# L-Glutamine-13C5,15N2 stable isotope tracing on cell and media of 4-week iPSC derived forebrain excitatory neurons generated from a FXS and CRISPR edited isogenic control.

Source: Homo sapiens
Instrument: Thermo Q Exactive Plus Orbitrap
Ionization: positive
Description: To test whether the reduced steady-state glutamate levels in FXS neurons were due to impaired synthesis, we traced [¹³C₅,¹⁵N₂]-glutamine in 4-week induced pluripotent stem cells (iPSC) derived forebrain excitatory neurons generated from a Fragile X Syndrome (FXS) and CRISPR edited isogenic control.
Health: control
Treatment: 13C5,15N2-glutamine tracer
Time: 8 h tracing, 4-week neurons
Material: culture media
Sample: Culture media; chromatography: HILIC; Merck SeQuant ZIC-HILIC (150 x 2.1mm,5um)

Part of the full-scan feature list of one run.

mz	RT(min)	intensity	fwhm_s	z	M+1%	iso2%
79.042	14.87	4.7e4	62	-	-	-
96.064	14.87	4.1e4	7	-	-	-
240.143	14.87	3.9e4	13	-	-	-
177.128	14.87	3.8e4	25	-	-	-
119.090	14.87	3.7e4	19	-	-	-
162.113	14.90	6.8e4	109	-	-	-
187.097	14.90	4.2e4	10	-	-	-
436.342	14.92	8.5e4	395	-	-	-
185.129	14.92	5.2e4	12	-	-	-
365.207	14.92	5.2e4	19	-	-	-
182.081	14.92	5.0e4	16	-	-	-
167.154	14.92	4.3e4	15	-	-	-
232.170	14.92	4.2e4	19	-	-	-
212.106	14.92	3.8e4	9	-	-	-
375.937	14.95	5.6e4	33	-	-	-
398.265	14.95	5.3e4	20	-	-	-
204.124	14.95	5.0e4	13	-	-	-
209.190	14.95	4.6e4	35	-	-	-
241.180	14.95	4.5e4	22	-	-	-
213.094	14.95	4.3e4	22	-	-	-
159.157	14.95	4.0e4	16	-	-	-
124.044	14.97	8.2e4	237	-	-	-
167.118	14.97	7.9e4	117	-	-	-
197.009	14.97	7.0e4	127	-	-	-
280.984	14.97	6.5e4	73	-	-	-
186.088	14.97	5.8e4	10	-	-	-
105.070	14.97	4.2e4	17	-	-	-
160.116	14.99	6.8e4	7	-	-	-
279.102	14.99	5.9e4	60	-	-	-
212.165	14.99	5.9e4	57	-	-	-
182.118	14.99	5.5e4	125	-	-	-
286.310	14.99	4.6e4	67	-	-	-
203.184	14.99	4.6e4	20	-	-	-
111.067	14.99	3.6e4	19	-	-	-
181.122	15.02	5.1e4	52	-	-	-
225.196	15.02	4.2e4	13	-	-	-
200.128	15.04	6.8e4	39	-	-	-
126.078	15.04	5.7e4	88	-	-	-
241.184	15.04	4.1e4	9	-	-	-
197.092	15.07	5.1e4	33	-	-	-
200.237	15.07	4.1e4	6	-	-	-
220.206	15.07	4.1e4	12	-	-	-
135.117	15.09	5.3e4	49	-	-	-
230.175	15.09	4.9e4	10	-	-	-
170.081	15.09	4.9e4	49	-	-	-
187.097	15.09	4.3e4	19	-	-	-
222.921	15.12	1.1e5	194	-	-	-
240.143	15.12	4.7e4	12	-	-	-
171.138	15.12	3.6e4	13	-	-	-
177.113	15.14	5.1e4	10	-	-	-
150.055	15.14	4.2e4	9	-	-	-
168.069	15.16	1.4e5	78	-	-	-
85.040	15.16	4.4e4	29	-	-	-
285.200	15.19	4.9e4	28	-	-	-
132.150	15.19	4.0e4	15	-	-	-
340.268	15.21	6.2e4	94	-	-	-
187.144	15.21	4.8e4	103	-	-	-
169.080	15.21	4.2e4	16	-	-	-
74.099	15.24	7.2e4	15	-	-	-
297.242	15.24	4.6e4	9	-	-	-
220.118	15.24	3.9e4	13	-	-	-
185.165	15.26	5.1e4	58	-	-	-
213.094	15.26	4.4e4	12	-	-	-
311.269	15.26	4.3e4	26	-	-	-
192.138	15.29	5.2e4	35	-	-	-
194.085	15.31	4.0e5	188	-	-	-
375.937	15.31	6.0e4	44	-	-	-
358.234	15.31	4.1e4	29	-	-	-
133.076	15.33	6.2e4	61	-	-	-
117.091	15.33	5.0e4	19	-	-	-
192.102	15.33	4.8e4	52	-	-	-
215.158	15.33	4.7e4	20	-	-	-
203.184	15.33	4.3e4	17	-	-	-
209.165	15.33	4.0e4	9	-	-	-
191.180	15.36	6.2e4	86	-	-	-
133.105	15.36	5.7e4	36	-	-	-
232.170	15.36	5.1e4	13	-	-	-
160.901	15.36	4.5e4	12	-	-	-
193.123	15.36	4.5e4	22	-	-	-
142.142	15.36	3.8e4	20	-	-	-
144.982	15.38	6.9e5	10	-	-	-
186.149	15.38	5.7e4	75	-	-	-
310.216	15.38	5.3e4	65	-	-	-
167.154	15.38	4.7e4	15	-	-	-
173.137	15.38	4.6e4	17	-	-	-
184.108	15.38	4.2e4	26	-	-	-
186.197	15.41	6.5e4	140	-	-	-
221.017	15.43	6.0e4	137	-	-	-
133.101	15.43	5.6e4	60	-	-	-
85.085	15.43	5.4e4	44	-	-	-
202.918	15.43	4.9e4	44	-	-	-
454.870	15.43	4.7e4	33	-	-	-
213.149	15.43	4.2e4	23	-	-	-
159.169	15.46	5.3e5	62	-	-	-
188.128	15.46	6.6e4	172	-	-	-
103.076	15.46	5.6e4	78	-	-	-
78.956	15.46	5.4e4	163	-	-	-
112.040	15.46	3.8e4	13	-	-	-
159.162	15.48	8.2e4	64	-	-	-
186.961	15.48	7.4e4	212	-	-	-
83.050	15.48	6.1e4	110	-	-	-
151.035	15.48	5.7e4	91	-	-	-
211.108	15.48	5.2e4	42	-	-	-
180.138	15.48	4.6e4	33	-	-	-
180.045	15.50	1.2e5	216	-	-	-
198.001	15.50	5.0e4	61	-	-	-
107.086	15.50	5.0e4	39	-	-	-
148.116	15.50	4.9e4	19	-	-	-
159.157	15.50	4.1e4	9	-	-	-
149.096	15.53	6.5e4	133	-	-	-
88.079	15.53	6.2e4	13	-	-	-
147.077	15.53	5.5e4	20	-	-	-
212.105	15.53	5.2e4	7	-	-	-
143.118	15.53	5.1e4	13	-	-	-
105.070	15.53	5.0e4	42	-	-	-
200.201	15.53	4.9e4	15	-	-	-
212.212	15.53	4.7e4	38	-	-	-
195.113	15.53	4.3e4	39	-	-	-
97.992	15.55	2.1e5	336	-	-	-
110.097	15.55	1.8e5	58	-	-	-
172.147	15.55	6.3e4	12	-	-	-
129.055	15.55	5.5e4	88	-	-	-
351.937	15.55	5.2e4	55	-	-	-
135.081	15.55	5.1e4	57	-	-	-
159.100	15.55	4.8e4	26	-	-	-
186.124	15.55	4.2e4	19	-	-	-
195.088	15.58	6.9e4	198	-	-	-
452.880	15.58	5.0e4	47	-	-	-
209.190	15.58	4.6e4	28	-	-	-
179.118	15.58	4.5e4	22	-	-	-
74.095	15.60	8.2e4	31	-	-	-
106.050	15.60	7.2e4	84	-	-	-
99.100	15.60	6.9e4	75	-	-	-
239.932	15.60	4.4e4	23	-	-	-
115.076	15.60	4.0e4	9	-	-	-
213.094	15.60	4.0e4	16	-	-	-
200.237	15.62	5.1e4	36	-	-	-
161.999	15.62	4.3e4	16	-	-	-
121.076	15.62	3.8e4	10	-	-	-
174.149	15.65	5.7e4	76	-	-	-
225.196	15.65	4.7e4	31	-	-	-
389.345	15.65	4.5e4	33	-	-	-
182.081	15.67	5.2e4	59	-	-	-
163.087	15.67	4.3e4	16	-	-	-
211.097	15.70	5.7e4	22	-	-	-
126.076	15.70	4.8e4	7	-	-	-
310.216	15.70	4.6e4	19	-	-	-
165.077	15.70	4.0e4	10	-	-	-
198.128	15.70	3.9e4	9	-	-	-
227.200	15.70	3.4e4	13	-	-	-
339.264	15.72	2.9e5	222	-	-	-
214.099	15.72	7.5e4	198	-	-	-
162.929	15.72	6.4e4	46	-	-	-
185.165	15.72	4.0e4	15	-	-	-
196.126	15.72	3.7e4	7	-	-	-
204.123	15.72	3.6e4	10	-	-	-
163.033	15.75	5.0e4	29	-	-	-
150.078	15.75	4.3e4	17	-	-	-
374.903	15.77	1.2e5	88	-	-	-
212.128	15.77	6.7e4	16	-	-	-
209.154	15.77	5.9e4	110	-	-	-
119.090	15.77	4.1e4	20	-	-	-
196.097	15.77	3.3e4	13	-	-	-
197.129	15.79	6.9e4	138	-	-	-
202.918	15.79	3.9e4	12	-	-	-
313.176	15.82	6.1e4	117	-	-	-
119.040	15.82	5.9e4	78	-	-	-
383.217	15.82	5.5e4	70	-	-	-
73.078	15.82	5.0e4	28	-	-	-
121.076	15.82	4.0e4	14	-	-	-
219.983	15.84	5.5e4	27	-	-	-
142.061	15.84	4.3e4	9	-	-	-
197.092	15.84	4.1e4	33	-	-	-
120.973	15.87	1.6e5	162	-	-	-
238.180	15.87	6.3e4	202	-	-	-
117.139	15.87	5.8e4	94	-	-	-
221.074	15.87	5.7e4	51	-	-	-
122.060	15.87	4.7e4	32	-	-	-
213.148	15.89	5.2e4	17	-	-	-
135.117	15.89	5.0e4	13	-	-	-
126.078	15.89	4.8e4	22	-	-	-
220.170	15.89	4.4e4	7	-	-	-
159.077	15.92	5.7e4	75	-	-	-
147.076	15.92	5.7e4	6	-	-	-
103.076	15.92	5.0e4	27	-	-	-
184.097	15.92	4.6e4	32	-	-	-
199.170	15.92	4.0e4	9	-	-	-
264.889	15.94	5.3e4	12	-	-	-
75.064	15.94	5.2e4	58	-	-	-
145.934	15.94	4.9e4	12	-	-	-
215.158	15.94	4.9e4	25	-	-	-
115.076	15.94	4.7e4	19	-	-	-
224.165	15.94	3.7e4	7	-	-	-
186.149	15.96	5.7e4	45	-	-	-
230.175	15.96	4.3e4	12	-	-	-
212.212	15.96	4.2e4	20	-	-	-
416.373	15.99	4.1e5	379	1	33	-
188.942	15.99	5.7e4	51	-	-	-
358.233	15.99	3.6e4	20	-	-	-
324.217	16.01	1.4e5	112	-	-	-
